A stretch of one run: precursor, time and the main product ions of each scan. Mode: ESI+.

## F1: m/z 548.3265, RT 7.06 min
strong (>30%): 548.3186
medium (5-30%): 194.0793 308.1456 324.1419 344.2182 345.2236 362.2312 380.1674 458.2870 476.2943 477.3035
weak (<5%): 151.1511 177.0397 195.0836 235.1449 252.1175 281.2542 292.8945 309.1425 345.9605 363.2332 381.1690 459.2920 474.0394 478.3086 495.8740 530.3091 531.3100

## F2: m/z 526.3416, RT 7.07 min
strong (>30%): 508.3251 509.3304
medium (5-30%): 95.0808 97.1079 109.0972 110.1036 114.0574 116.0846 123.1144 137.1101 181.1870 263.1277 266.2141 276.2305 300.1450 301.1506 302.1565 312.1709 413.2029 452.4381 510.3293 511.3294 523.6012
weak (<5%): 115.0554 182.1191 262.1762 304.2185 357.1518

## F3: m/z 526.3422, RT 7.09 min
strong (>30%): 508.3262 509.3290
medium (5-30%): 107.0427 114.0564 137.0962 145.1029 179.1779 203.0745 302.1582 306.8592 332.8745 335.1552 345.1208 355.2849 418.9312 424.9123 433.1738 460.8171 481.2209 504.7867 508.1057 508.1506 508.5769 509.4076 510.3311 511.9668 523.3645 523.7380

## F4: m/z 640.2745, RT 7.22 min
strong (>30%): 640.2666
medium (5-30%): 114.0926 158.9649 160.0735 226.9500 302.8906 311.0994 311.1451 311.2504 322.8741 349.1721 385.2079 399.1921 481.2304 529.8090 535.7767 541.2313 548.8236 581.2816 582.2867 636.8740 637.3764 637.4166
weak (<5%): 334.1832 345.1690 355.1688 483.3234 507.8681

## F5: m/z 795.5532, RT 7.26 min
strong (>30%): 151.1092 202.9323 226.9553 242.9233 270.0980 309.3214 372.8928 400.1740 424.2060 477.1375 501.3483 526.7793 562.7860 565.2235 575.2744 609.3650 612.7942 653.3112 654.4462 660.6982 663.9611 685.7848 688.1949 694.7421 699.7453 713.2845 767.3351 783.3344

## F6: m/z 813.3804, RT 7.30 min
strong (>30%): 813.3710
medium (5-30%): 302.1150 360.8852 383.2297 446.1815 447.1617 464.1764 474.2906 492.8647 503.0619 520.2454 526.7665 532.2624 547.2576 572.3126 579.2376 606.2256 638.6880 639.3672 648.7419 669.3837 677.3269 721.8465 727.2955 728.3005 734.9207 745.8710 752.2224

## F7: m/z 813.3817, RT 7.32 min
strong (>30%): 107.9651 193.0089 218.0820 219.0795 270.9659 344.1526 385.2271 415.1592 449.2023 467.8069 505.2561 548.9304 587.2260 589.2976 591.2988 641.2609 661.7843 665.3185 667.3232 668.0610 686.1769 725.4015 727.3010 728.2970 742.3908 742.7651 782.4058 795.3652

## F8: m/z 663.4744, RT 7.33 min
strong (>30%): 663.4646
medium (5-30%): 217.0808 307.1554 309.2379 319.1546 349.1738 365.1322 376.2022 376.3169 377.3360 378.3206 391.3295 406.0889 423.7887 433.2689 441.2930 452.8149 501.8127 507.3251 545.8849 557.3185 579.4770 616.7579 620.4954 644.7432 651.4974 661.3799 661.4157

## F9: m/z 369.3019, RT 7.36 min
strong (>30%): 101.0621 135.0553 301.2057 304.0344 322.6556 327.2011 340.2130

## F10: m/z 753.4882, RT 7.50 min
strong (>30%): 753.4774
medium (5-30%): 626.3773 627.3856
weak (<5%): 214.1322 234.1142 235.1084 273.1096 288.1554 362.2174 397.2418 397.2696 460.7952 518.2888 519.3426 520.2547 529.3225 530.3268 546.7872 563.7838 588.7996 625.3190 628.3795 629.3846 639.4122 665.7894 707.7457 725.4714 751.3843

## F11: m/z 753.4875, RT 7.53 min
strong (>30%): 626.3754 753.4764
medium (5-30%): 627.3754
weak (<5%): 168.1013 234.1154 235.1115 288.1577 329.3472 331.1592 385.2001 392.2989 397.2591 416.2633 454.8419 529.3300 555.7132 603.8517 621.8948 629.3841 639.3995 640.4163 642.8550 649.7922 688.7919 698.7892 709.4521 740.1155 751.6212

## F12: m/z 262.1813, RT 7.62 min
strong (>30%): 109.9909 134.9397 140.9258 163.9340 205.0277 212.9252 219.9406 243.0417 244.8789 245.2247

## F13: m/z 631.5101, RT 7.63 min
strong (>30%): 262.1764 263.1826 392.3138
medium (5-30%): 109.0639 151.0949 175.1118 193.1030 193.1527 263.1264 264.1766 304.2047 332.2756 355.2774 374.3030 375.2995 392.9495 393.3159 394.3197 440.8376 492.8737 559.5293
weak (<5%): 123.0636 265.1625 287.2209 371.1584 374.8640 543.8178 545.9177

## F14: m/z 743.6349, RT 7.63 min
strong (>30%): 374.3020 375.3076
medium (5-30%): 143.9281 167.1426 226.9528 237.1698 260.1595 262.1822 262.2568 281.1141 307.2389 315.1848 370.8709 375.2494 376.2332 376.3216 378.8397 392.3136 427.3154 428.3490 443.3275 492.2926 523.3134 578.2466 660.3824 669.3685 683.4167 741.4976

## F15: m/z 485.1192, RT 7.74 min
strong (>30%): 165.1392 209.1090 218.9089 233.0379 260.8793 359.4125 367.2426 392.2399 406.1776 407.8640 418.8785 424.1743 427.2378 441.1305 441.3019 451.0764 471.7805 473.2038 482.0992 482.1997 482.2914 482.5494 482.7986

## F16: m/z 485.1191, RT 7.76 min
strong (>30%): 485.1135
medium (5-30%): 482.8087
weak (<5%): 199.0249 209.9530 270.2752 332.9471 348.8727 349.1702 367.2500 379.1652 382.2680 382.8597 383.9661 401.1667 403.1744 417.3846 418.8782 429.4490 430.2955 442.2051 442.9798 447.0692 447.4691 452.1631 456.0013 482.3107 483.4370

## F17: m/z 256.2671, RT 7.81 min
strong (>30%): 102.0912 111.0768 116.1018 117.9512 141.1621 153.1322 158.9623 181.1521 183.9137 188.9820 213.9209 215.8217 216.1494 216.9460 230.8461 232.9222 235.9513 237.1881 237.2157 239.2031 242.8958

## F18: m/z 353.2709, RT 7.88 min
strong (>30%): 95.0865 141.1076 146.9523 194.1996 198.1833 209.1835 210.1865 212.1967 213.2097 237.9242 240.9207 274.9148 288.9234 292.9454 296.2899 300.9156 310.1905 313.1279 313.2810 314.3088 316.2136 331.3005 333.3464 335.2950 338.3397 351.1886

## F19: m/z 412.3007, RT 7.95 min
strong (>30%): 376.3180 377.3247
medium (5-30%): 90.9806 102.9477 107.9651 127.9713 161.0545 228.9330 234.1833 327.8787 341.2274 364.8587 376.2178 378.3286 381.0200 382.3459 383.8691 384.0524 412.2948
weak (<5%): 238.8648 285.1160 303.1400 359.3104 369.3661 373.2319 377.3614 379.8127 398.8859

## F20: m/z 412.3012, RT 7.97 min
strong (>30%): 376.3184
medium (5-30%): 377.3211
weak (<5%): 302.8835 376.3783 376.4066

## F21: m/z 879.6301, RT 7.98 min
strong (>30%): 490.3123
medium (5-30%): 158.9598 161.0595 176.0797 192.0727 223.0954 258.0131 268.8471 292.8877 376.2640 414.3162 443.8892 444.8584 463.1779 487.2472 488.3010 491.3167 492.3280 499.8308 501.3270 506.8546 548.8886 561.7064 704.4508 779.3081 801.8771 815.2559
weak (<5%): 683.9735

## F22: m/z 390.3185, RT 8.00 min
strong (>30%): 319.2996 336.3263 337.3293 372.3022
medium (5-30%): 97.1037 111.1124 123.0790 125.1312 139.1451 149.0248 151.1065 153.1272 170.1538 179.1805 212.2034 220.1737 223.2022 262.1768 263.2385 301.2939 302.2913 319.3607 320.3063 338.3102 350.2605 354.3360 355.3239 374.2979

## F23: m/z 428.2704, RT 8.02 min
strong (>30%): 167.1083 226.9528 329.1738 367.2348 380.8103 387.2379 392.2926 393.2889
medium (5-30%): 148.9910 158.9598 195.0717 199.0530 215.0565 220.9868 228.1237 252.9994 285.1799 301.1508 311.2945 315.1147 323.2318 336.3296 348.2894 369.2017 378.2047 426.3495

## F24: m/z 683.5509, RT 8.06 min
strong (>30%): 353.2660
medium (5-30%): 201.1167 251.1792 317.1207 317.1809 337.2939 354.2680 355.2775 357.4417 389.2066 395.2452 395.3719 397.2380 412.2893 422.1926 432.8964 445.1861 468.2809 543.7762 554.8643 555.7695 576.8406 578.7638 589.2684 618.8015 638.8093 671.3682 672.0439

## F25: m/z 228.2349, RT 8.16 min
strong (>30%): 228.2313
medium (5-30%): 121.0667 125.0585 164.9393
weak (<5%): 97.0999 102.9636 128.9455 133.0985 134.9510 145.0139 154.1582 158.9620 166.1633 184.9811 190.9293 210.2222

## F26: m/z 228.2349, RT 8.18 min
strong (>30%): 228.2318
medium (5-30%): 109.0991 114.9485 115.9450 117.9770 145.9236 158.9595 163.9439 175.1430 179.1776 184.8890 186.9542 191.9234 194.1328 194.9100 199.8536 200.0619 207.1731 208.9358
weak (<5%): 95.0822

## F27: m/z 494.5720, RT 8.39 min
strong (>30%): 151.0996 158.9597 161.0972 183.0078 204.0370 214.9132 220.9290 226.9669 242.2836 243.2835 267.1461 271.3197 288.9194 305.9113 313.1740 318.0638 356.9071 384.8520 405.4312 416.1896 417.0956 424.8984 450.9911 456.8726 461.1195 468.1898 492.1255 492.8777

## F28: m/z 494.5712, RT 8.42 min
strong (>30%): 494.5650
medium (5-30%): 133.0986 140.0693 179.0392 196.0539 220.9383 252.1292 284.1285 288.9138 289.9349 305.9286 333.1829 338.2225 342.9387 362.9160 379.1725 412.2564 415.1306 427.2741 431.1542 437.1799 452.2600 475.4050 486.2896 489.2787 491.3897 492.2327 492.5507

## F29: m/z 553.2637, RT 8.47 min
strong (>30%): 553.2578
medium (5-30%): 149.0225 167.0629 204.9679 276.1473 370.8249 374.8562 419.1772 484.1593 486.1101
weak (<5%): 134.0903 159.0778 262.9315 278.8195 342.3054 349.3599 356.8999 362.9261 369.1098 433.3312 439.1384 442.7578 443.1180 484.8305 536.4354 549.8589 551.3908

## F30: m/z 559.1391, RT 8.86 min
strong (>30%): 559.1319
medium (5-30%): 301.2101
weak (<5%): 140.9659 159.0602 201.0884 218.9264 220.9335 227.9554 271.2774 288.9170 289.1698 292.2647 293.2864 302.2133 344.2340 365.2085 373.1089 383.2065 444.8837 466.8734 488.1396 492.1450 511.1565 525.7668 536.2281 556.6941 556.8185 557.4128

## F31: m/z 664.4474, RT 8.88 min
strong (>30%): 664.4399
medium (5-30%): 297.1676 394.2168 395.2238 408.2686 409.2787 522.3410 661.4492
weak (<5%): 174.0940 176.0699 194.0833 240.0289 298.1707 308.1471 311.2292 325.1630 339.2962 362.9413 434.3884 450.8521 523.3456 529.8776 605.2952 621.8797 636.4700 660.2393 660.4797 662.4492

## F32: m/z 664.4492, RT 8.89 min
strong (>30%): 176.0675 297.1656 394.2177 395.2296 661.4416
medium (5-30%): 151.1093 155.0691 182.0934 194.0789 237.1801 262.1565 279.1582 293.2177 298.1712 311.2119 338.2114 362.2661 380.2738 396.2414 408.2701 409.2738 450.2449 457.1701 522.3401 523.3441 602.5747 636.4041 662.4485

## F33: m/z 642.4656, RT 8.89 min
strong (>30%): 372.2390 606.4354 624.4438 625.4474
medium (5-30%): 113.0932 135.1130 145.1002 150.1347 178.1614 180.1754 182.1525 218.1964 221.9342 222.1537 226.9494 235.2068 242.0804 301.2103 351.2667 356.9144 373.2366 437.1899 438.2082 483.3575 522.3124 606.7004 608.4415 639.7641

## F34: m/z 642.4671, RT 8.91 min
strong (>30%): 372.2386 624.4466 625.4508
medium (5-30%): 95.0844 97.1010 143.1078 154.0826 179.1790 197.1899 217.1960 226.9528 235.2066 260.1754 304.2683 305.2677 322.2752 350.2707 373.2392 427.8340 456.2574 482.2122 597.4368 606.4341 607.4423 608.4395 625.2722 626.4526
weak (<5%): 180.1863

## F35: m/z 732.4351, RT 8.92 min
strong (>30%): 664.4385 665.4372
medium (5-30%): 149.0759 205.0732 297.1622 394.2153 395.2290 546.2197 666.4541 729.2446
weak (<5%): 169.1245 298.1634 311.2185 340.2866 369.2588 408.2776 466.5334 522.3538 523.3369 524.8222 653.6174 666.8268 668.7916 675.2719 685.5408 687.3973 729.3633 730.4490

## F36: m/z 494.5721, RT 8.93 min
strong (>30%): 494.5675
medium (5-30%): 226.9511 492.5734
weak (<5%): 135.0808 194.1360 200.8655 233.1472 242.2945 243.2900 253.1418 267.9733 270.3158 294.8940 310.9098 340.7055 341.1979 344.8473 356.9024 357.1481 360.8891 394.1894 426.8921 448.8512 453.7855 469.2417 492.5363

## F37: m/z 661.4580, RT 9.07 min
strong (>30%): 123.9440 176.0666 297.1800 298.1688 369.4351 394.2209 395.2194 395.9776 490.8391 553.2490 594.9056 661.4509
medium (5-30%): 158.9624 226.9469 284.9414 308.8323 320.8638 329.1991 342.7918 375.3152 408.2644 461.1971 495.2787 524.8593 547.8217 659.4676

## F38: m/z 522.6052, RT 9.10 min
strong (>30%): 111.0998 187.9162 214.0678 226.9554 235.1080 265.2658 270.3132 271.3126 288.9296 346.8454 385.1486 426.8297 441.1253 452.8186 453.9968 478.5344 520.4583 520.5773

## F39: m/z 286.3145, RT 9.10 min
strong (>30%): 238.9382 284.2951
medium (5-30%): 247.2450 248.2475 256.2542 266.2586 268.2985 284.3297

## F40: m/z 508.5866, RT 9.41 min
strong (>30%): 508.5814
medium (5-30%): 181.1306 256.2926 273.8001 284.3399 288.9192 306.8833 362.9182 364.8203 372.1557 372.8817 403.3340 415.7675 437.1842 456.8471 492.5464 505.2794 505.3521 505.4572 506.5653

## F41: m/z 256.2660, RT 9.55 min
strong (>30%): 256.2639
medium (5-30%): 98.1029 109.0993 111.1189 121.1042 173.1316 197.1565 214.9981 215.0390 222.1570 234.9472 236.9431 237.1943 238.2500 244.0108 253.7217

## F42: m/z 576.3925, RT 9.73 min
strong (>30%): 111.1209 158.9673 195.1022 226.9463 248.1255 280.1971 288.9194 298.1670 320.8565 377.2492 379.9057 413.2636 422.8756 430.9067 439.2510 443.8892 466.8604 467.3852 516.3126 528.7922 553.2712 561.4140 566.4002 569.7683 573.3903 573.9239 574.4063 574.4805

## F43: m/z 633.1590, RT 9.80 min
strong (>30%): 158.9617 226.9495 351.1741 362.9258 430.9124 498.9022
medium (5-30%): 203.1824 227.9464 234.1421 235.1266 246.8983 277.1737 338.1022 361.6648 415.1433 431.9115 432.9254 445.3457 448.1263 494.7226 566.8838 567.0638 582.8602 598.4120 630.1513 631.3660 631.4432 631.5889

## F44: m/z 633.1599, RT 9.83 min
strong (>30%): 158.9629 226.9507 362.9227 430.9124 431.9051 498.9035 569.3835 598.4014 598.9079 628.8733 631.4285
medium (5-30%): 293.1742 341.1358 346.7870 363.9244 425.8979 432.8387 447.9076 466.2333 466.3193 466.5385 489.9138 564.8625 566.8908 585.5352 585.8338 629.4424 630.3116

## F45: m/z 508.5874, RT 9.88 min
strong (>30%): 172.1109 205.1443 243.0073 256.2957 270.3109 288.9225 294.9483 305.1354 306.8911 318.7918 331.2783 353.6844 398.4318 414.8143 438.8002 440.9667 461.1964 490.5473 499.3410 506.3166 506.4107 506.5699

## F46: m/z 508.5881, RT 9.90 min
strong (>30%): 508.5823
medium (5-30%): 201.8539 244.8819 270.3176 283.1833 306.8939 373.2125 373.7048 375.2840 433.7951 459.7916 464.5152 472.9306 481.2599 489.8073 492.1005 492.5421 499.3413 505.2830 505.3814 506.2005 506.2319 506.4110 506.4872

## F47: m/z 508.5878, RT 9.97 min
strong (>30%): 184.8868 205.1504 214.2576 226.9518 238.9079 257.3040 307.9027 346.8165 398.8741 414.0087 439.1554 443.8727 444.2376 465.2538 467.3468 490.2000 505.2671 505.4611 506.2548 506.3936 506.5401 506.5693

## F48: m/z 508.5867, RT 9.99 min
strong (>30%): 508.5803
medium (5-30%): 95.0867 151.1439 226.9709 262.2280 310.3066 318.7888 321.2990 325.1456 330.2473 337.1880 354.3254 369.1674 371.8069 373.1552 400.8880 420.8973 441.3316 474.2998 503.3794 505.4356 506.4474 506.5711
weak (<5%): 226.9485 360.8099

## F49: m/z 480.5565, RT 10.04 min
strong (>30%): 226.2548 226.9529 228.2666 254.2853 258.2787 309.2382 354.8875 438.3549 441.3018 444.2921 444.7831 445.2744 445.3121 464.5226 477.3214 478.3221 478.3917 478.4309

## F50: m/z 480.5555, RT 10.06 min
strong (>30%): 480.5483
medium (5-30%): 254.2900 444.3133
weak (<5%): 160.9864 182.1583 228.2648 240.1648 242.2776 303.8094 322.3738 345.7907 353.4007 367.2384 398.3259 404.3500 437.3264 439.3349 441.3021 465.5244 478.3614 478.4224

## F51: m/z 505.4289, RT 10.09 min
strong (>30%): 184.8896 226.9485 242.9240 252.8800 284.3304 288.9197 307.3024 320.8605 370.8752 388.8450 388.8849 394.3004 439.1473 441.1140 457.3842 461.3983 467.3618 478.1091 503.3381 503.5081 503.8174

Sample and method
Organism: Cyanobacteria
MS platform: maXis
Preparation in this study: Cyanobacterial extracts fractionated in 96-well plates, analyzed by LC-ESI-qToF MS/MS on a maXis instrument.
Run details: method: LC-ESI-qToF MS/MS, maXis
Dataset: Cyanobacteria
MassIVE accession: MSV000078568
